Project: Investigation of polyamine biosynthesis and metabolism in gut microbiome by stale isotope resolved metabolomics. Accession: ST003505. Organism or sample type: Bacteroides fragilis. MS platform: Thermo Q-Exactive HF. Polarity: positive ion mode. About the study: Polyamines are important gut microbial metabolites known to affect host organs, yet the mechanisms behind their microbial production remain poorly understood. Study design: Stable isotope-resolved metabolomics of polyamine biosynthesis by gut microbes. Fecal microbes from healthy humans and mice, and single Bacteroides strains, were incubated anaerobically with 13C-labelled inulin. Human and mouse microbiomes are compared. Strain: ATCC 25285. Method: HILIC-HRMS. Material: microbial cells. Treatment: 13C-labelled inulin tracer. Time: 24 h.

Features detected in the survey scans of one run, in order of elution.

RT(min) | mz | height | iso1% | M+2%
11.05 | 242.186 | 1.3e6 | 15 | -
11.05 | 473.235 | 4.0e5 | - | -
11.09 | 122.064 | 3.2e5 | - | -
11.09 | 291.478 | 3.0e5 | 41 | -
11.10 | 178.053 | 7.1e5 | - | -
11.10 | 175.053 | 2.6e5 | - | -
11.11 | 198.097 | 2.4e5 | - | -
11.13 | 464.727 | 1.5e6 | 47 | -
11.13 | 191.066 | 1.2e6 | - | -
11.13 | 156.102 | 1.1e6 | - | -
11.13 | 160.043 | 8.7e5 | - | -
11.13 | 436.714 | 8.5e5 | 48 | -
11.13 | 310.154 | 6.5e5 | - | -
11.13 | 361.182 | 6.0e5 | - | -
11.13 | 244.129 | 4.0e5 | - | -
11.13 | 175.119 | 2.6e5 | - | -
11.13 | 355.062 | 2.6e5 | - | -
11.13 | 173.092 | 2.4e5 | - | -
11.14 | 233.144 | 3.3e5 | - | -
11.14 | 176.038 | 2.8e5 | - | -
11.14 | 218.137 | 2.3e5 | - | -
11.15 | 247.140 | 2.2e6 | 11 | -
11.16 | 191.122 | 4.8e5 | - | -
11.18 | 300.155 | 3.6e5 | 18 | -
11.18 | 377.923 | 2.9e5 | 46 | -
11.19 | 59.061 | 2.1e6 | - | -
11.19 | 491.756 | 9.3e5 | 15 | -
11.20 | 328.173 | 3.1e5 | - | -
11.21 | 273.037 | 2.7e5 | - | -
11.22 | 247.103 | 7.0e5 | 10 | -
11.22 | 208.027 | 5.0e5 | - | -
11.22 | 492.258 | 4.3e5 | - | -
11.22 | 316.079 | 2.6e5 | - | -
11.23 | 317.145 | 3.1e5 | - | -
11.23 | 503.562 | 2.5e5 | 83 | -
11.24 | 131.082 | 6.2e5 | - | -
11.25 | 391.170 | 4.4e5 | - | -
11.28 | 59.061 | 2.2e6 | - | -
11.31 | 286.151 | 1.8e6 | 12 | -
11.32 | 59.061 | 2.2e6 | - | -
11.32 | 398.068 | 1.4e6 | 14 | -
11.33 | 290.146 | 3.9e5 | - | -
11.33 | 186.124 | 3.2e5 | - | -
11.34 | 347.167 | 6.8e5 | 14 | -
11.34 | 449.187 | 4.2e5 | - | -
11.34 | 365.179 | 2.7e5 | - | -
11.37 | 59.061 | 2.5e6 | - | -
11.37 | 267.057 | 3.8e5 | - | -
11.37 | 435.130 | 2.7e5 | - | -
11.38 | 90.055 | 6.1e5 | - | -
11.38 | 151.123 | 4.1e5 | - | -
11.38 | 334.677 | 2.6e5 | 34 | -
11.40 | 86.061 | 1.2e6 | 5 | -
11.40 | 87.045 | 1.2e6 | - | -
11.40 | 159.076 | 7.2e5 | - | -
11.40 | 165.100 | 2.4e5 | - | -
11.41 | 105.074 | 4.4e5 | 11 | -
11.41 | 423.089 | 2.5e5 | - | -
11.43 | 59.061 | 2.4e6 | - | -
11.43 | 87.045 | 7.5e5 | - | -
11.44 | 255.170 | 8.1e5 | - | -
11.44 | 291.130 | 6.3e5 | - | -
11.44 | 333.176 | 3.5e5 | - | -
11.44 | 246.108 | 2.4e5 | - | -
11.45 | 365.695 | 1.3e6 | 34 | -
11.46 | 272.135 | 1.7e6 | 12 | -
11.47 | 428.211 | 5.2e5 | - | -
11.47 | 388.135 | 4.5e5 | - | -
11.47 | 386.178 | 3.3e5 | - | -
11.50 | 59.061 | 2.4e6 | - | -
11.53 | 427.709 | 1.3e6 | - | -
11.55 | 295.150 | 2.6e5 | - | -
11.61 | 59.061 | 2.5e6 | - | -
11.61 | 132.102 | 5.5e5 | - | -
11.63 | 341.047 | 3.0e5 | - | -
11.64 | 131.082 | 6.0e5 | - | -
11.64 | 435.172 | 4.0e5 | - | -
11.64 | 277.150 | 3.6e5 | - | -
11.65 | 90.055 | 5.2e5 | - | -
11.66 | 319.113 | 3.0e5 | - | -
11.67 | 279.159 | 6.0e5 | - | -
11.67 | 360.139 | 2.5e5 | - | -
11.69 | 374.057 | 6.0e5 | - | -
11.69 | 766.006 | 2.8e5 | - | -
11.70 | 59.061 | 2.5e6 | - | -
11.70 | 278.063 | 1.4e6 | - | -
11.70 | 261.037 | 1.1e6 | - | -
11.70 | 90.055 | 5.4e5 | - | -
11.70 | 116.071 | 3.9e5 | - | -
11.70 | 127.039 | 3.1e5 | - | -
11.71 | 225.016 | 7.4e5 | - | -
11.71 | 329.156 | 3.0e5 | - | -
11.74 | 348.140 | 1.7e6 | - | -
11.75 | 243.026 | 7.0e5 | - | -
11.75 | 86.061 | 4.5e5 | - | -
11.76 | 349.134 | 2.4e5 | - | -
11.78 | 766.407 | 3.5e5 | - | -
11.78 | 319.161 | 2.4e5 | - | -
11.79 | 474.704 | 3.3e5 | 49 | -
11.82 | 159.149 | 8.2e5 | 12 | -
